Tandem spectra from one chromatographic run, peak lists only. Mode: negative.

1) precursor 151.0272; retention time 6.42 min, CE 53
"m/z","relative abundance"
"80.021","100"
"91.992","86"
"97.857","71"
"151.028","99"

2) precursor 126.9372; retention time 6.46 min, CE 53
"m/z","relative abundance"
"50.551","12"
"65.775","15"
"70.123","14"
"70.291","13"
"82.946","100"
"91.991","17"
"126.937","16"

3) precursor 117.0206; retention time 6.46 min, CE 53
"m/z","relative abundance"
"56.483","11"
"73.030","100"
"82.178","10"
"82.548","11"
"88.914","12"
"117.021","35"

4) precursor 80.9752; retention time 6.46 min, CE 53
"m/z","relative abundance"
"51.972","62"
"58.909","100"
"78.960","71"

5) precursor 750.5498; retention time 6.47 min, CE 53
"m/z","relative abundance"
"63.908","7"
"78.959","100"
"89.920","8"
"114.963","9"
"414.889","9"
"438.713","9"
"750.553","37"

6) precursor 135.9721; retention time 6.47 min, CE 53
"m/z","relative abundance"
"91.990","40"
"116.153","28"
"135.972","100"

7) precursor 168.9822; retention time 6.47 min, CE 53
"m/z","relative abundance"
"50.208","7"
"80.966","100"
"101.586","8"

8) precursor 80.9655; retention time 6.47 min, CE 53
"m/z","relative abundance"
"58.070","9"
"60.019","9"
"71.887","8"
"80.966","100"

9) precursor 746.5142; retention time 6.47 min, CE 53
"m/z","relative abundance"
"62.944","8"
"78.959","100"
"91.992","67"
"168.923","10"
"183.014","10"
"193.948","10"
"389.199","11"
"411.106","12"
"519.524","11"

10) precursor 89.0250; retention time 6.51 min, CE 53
"m/z","relative abundance"
"53.751","1"
"56.767","1"
"60.095","1"
"61.363","2"
"69.131","2"
"70.815","2"
"71.014","3"
"80.586","2"
"89.025","100"

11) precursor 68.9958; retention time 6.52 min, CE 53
"m/z","relative abundance"
"50.511","93"
"50.585","78"
"57.935","100"

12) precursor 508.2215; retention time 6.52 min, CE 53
"m/z","relative abundance"
"79.958","100"
"80.966","8"
"93.974","14"
"106.983","7"
"192.035","5"
"328.160","16"
"330.176","7"
"387.994","3"
"464.845","3"
"508.221","12"

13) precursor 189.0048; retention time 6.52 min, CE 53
"m/z","relative abundance"
"59.014","100"
"70.876","17"
"71.064","18"
"79.992","18"
"89.025","19"
"91.988","64"
"91.994","65"
"148.988","21"

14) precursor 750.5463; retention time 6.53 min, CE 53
"m/z","relative abundance"
"56.041","6"
"78.959","100"
"85.953","6"
"91.990","45"
"233.284","6"
"280.846","7"
"654.668","8"
"750.541","30"

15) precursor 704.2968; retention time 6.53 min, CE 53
"m/z","relative abundance"
"79.958","100"
"80.966","23"
"81.105","8"
"91.993","48"
"124.882","9"
"252.730","11"
"259.291","10"
"361.252","10"
"514.285","64"
"675.741","11"

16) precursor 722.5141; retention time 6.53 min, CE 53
"m/z","relative abundance"
"62.964","4"
"72.062","4"
"74.034","4"
"78.959","100"
"91.987","9"
"91.994","20"
"100.885","5"
"127.027","5"
"241.790","6"
"248.041","4"
"493.027","5"
"562.780","5"
"710.254","5"
"722.518","36"

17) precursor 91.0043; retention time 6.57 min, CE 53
"m/z","relative abundance"
"50.644","85"
"56.413","89"
"62.732","90"
"68.221","100"
"69.290","88"

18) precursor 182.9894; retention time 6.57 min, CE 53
"m/z","relative abundance"
"68.996","100"
"112.987","26"

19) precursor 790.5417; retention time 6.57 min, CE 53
"m/z","relative abundance"
"59.014","10"
"62.964","6"
"78.959","100"
"91.990","27"
"285.009","6"
"312.200","6"
"386.387","6"
"411.216","8"
"437.842","6"
"790.541","46"

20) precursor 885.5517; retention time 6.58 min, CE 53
"m/z","relative abundance"
"78.959","100"
"91.990","13"
"96.971","10"
"152.997","2"
"161.179","3"
"204.230","2"
"241.012","2"
"247.789","2"
"283.265","6"
"368.190","2"
"451.459","2"
"793.036","3"
"885.558","19"

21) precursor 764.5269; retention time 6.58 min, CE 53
"m/z","relative abundance"
"78.959","100"
"200.981","10"
"484.061","10"
"565.047","12"
"764.529","42"

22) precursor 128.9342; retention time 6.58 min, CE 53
"m/z","relative abundance"
"71.934","17"
"84.944","58"
"91.987","30"
"91.993","100"
"123.052","21"

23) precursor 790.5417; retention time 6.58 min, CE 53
"m/z","relative abundance"
"61.950","15"
"78.959","91"
"91.990","100"
"333.329","16"
"335.726","18"
"382.315","17"
"605.160","19"

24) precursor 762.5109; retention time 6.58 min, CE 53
"m/z","relative abundance"
"77.966","8"
"78.959","100"
"91.992","61"
"351.212","10"
"521.798","10"
"684.012","11"
"762.512","31"

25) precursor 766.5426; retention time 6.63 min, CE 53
"m/z","relative abundance"
"59.014","3"
"62.964","6"
"78.959","100"
"91.988","5"
"91.995","3"
"122.003","3"
"140.013","2"
"196.039","2"
"283.264","9"
"766.544","34"

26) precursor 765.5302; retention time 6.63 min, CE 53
"m/z","relative abundance"
"69.954","21"
"78.960","86"
"91.988","100"
"91.995","56"
"121.116","21"
"172.009","23"
"765.541","49"

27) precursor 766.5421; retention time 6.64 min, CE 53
"m/z","relative abundance"
"53.900","11"
"64.018","13"
"78.959","100"
"91.991","17"
"173.830","15"
"185.160","15"
"287.161","17"
"661.487","17"
"672.686","18"

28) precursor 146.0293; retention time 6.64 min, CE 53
"m/z","relative abundance"
"84.439","41"
"86.837","43"
"91.989","100"
"91.995","92"
"118.322","42"
"131.393","47"

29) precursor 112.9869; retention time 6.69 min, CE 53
"m/z","relative abundance"
"68.996","100"
"112.987","4"

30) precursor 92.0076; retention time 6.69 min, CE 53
"m/z","relative abundance"
"54.003","87"
"69.479","100"
"71.952","89"
"77.768","93"

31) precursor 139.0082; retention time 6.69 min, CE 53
"m/z","relative abundance"
"52.220","4"
"57.262","4"
"60.978","4"
"79.204","5"
"80.966","100"
"91.820","5"

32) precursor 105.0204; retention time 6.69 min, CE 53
"m/z","relative abundance"
"59.014","43"
"72.993","32"
"75.009","31"
"91.989","96"
"105.021","100"

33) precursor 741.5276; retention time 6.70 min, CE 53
"m/z","relative abundance"
"78.959","95"
"91.991","100"
"538.843","16"
"741.534","31"

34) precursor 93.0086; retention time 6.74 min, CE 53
"m/z","relative abundance"
"54.916","58"
"65.014","100"
"88.063","78"
"93.011","77"

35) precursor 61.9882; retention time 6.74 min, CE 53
"m/z","relative abundance"
"61.988","100"

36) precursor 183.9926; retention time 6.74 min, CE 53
"m/z","relative abundance"
"68.996","100"
"69.999","52"
"86.897","6"
"91.992","42"
"112.987","6"
"113.990","13"

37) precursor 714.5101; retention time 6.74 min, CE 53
"m/z","relative abundance"
"52.079","5"
"62.964","10"
"64.011","6"
"78.959","100"
"145.958","6"
"192.782","7"
"230.236","7"
"255.234","16"
"279.233","20"
"447.971","8"
"513.621","7"
"654.711","7"
"714.508","38"

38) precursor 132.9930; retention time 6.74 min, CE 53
"m/z","relative abundance"
"50.971","11"
"65.960","12"
"68.996","100"
"71.014","63"
"91.992","70"
"115.005","43"

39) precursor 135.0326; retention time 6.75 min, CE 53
"m/z","relative abundance"
"56.945","17"
"66.010","19"
"89.025","29"
"91.988","63"
"91.994","55"
"92.026","100"
"118.087","18"
"135.033","59"

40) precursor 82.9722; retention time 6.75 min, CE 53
"m/z","relative abundance"
"70.563","100"

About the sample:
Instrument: Thermo Q Exactive Orbitrap
Run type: pooled QC
Sample: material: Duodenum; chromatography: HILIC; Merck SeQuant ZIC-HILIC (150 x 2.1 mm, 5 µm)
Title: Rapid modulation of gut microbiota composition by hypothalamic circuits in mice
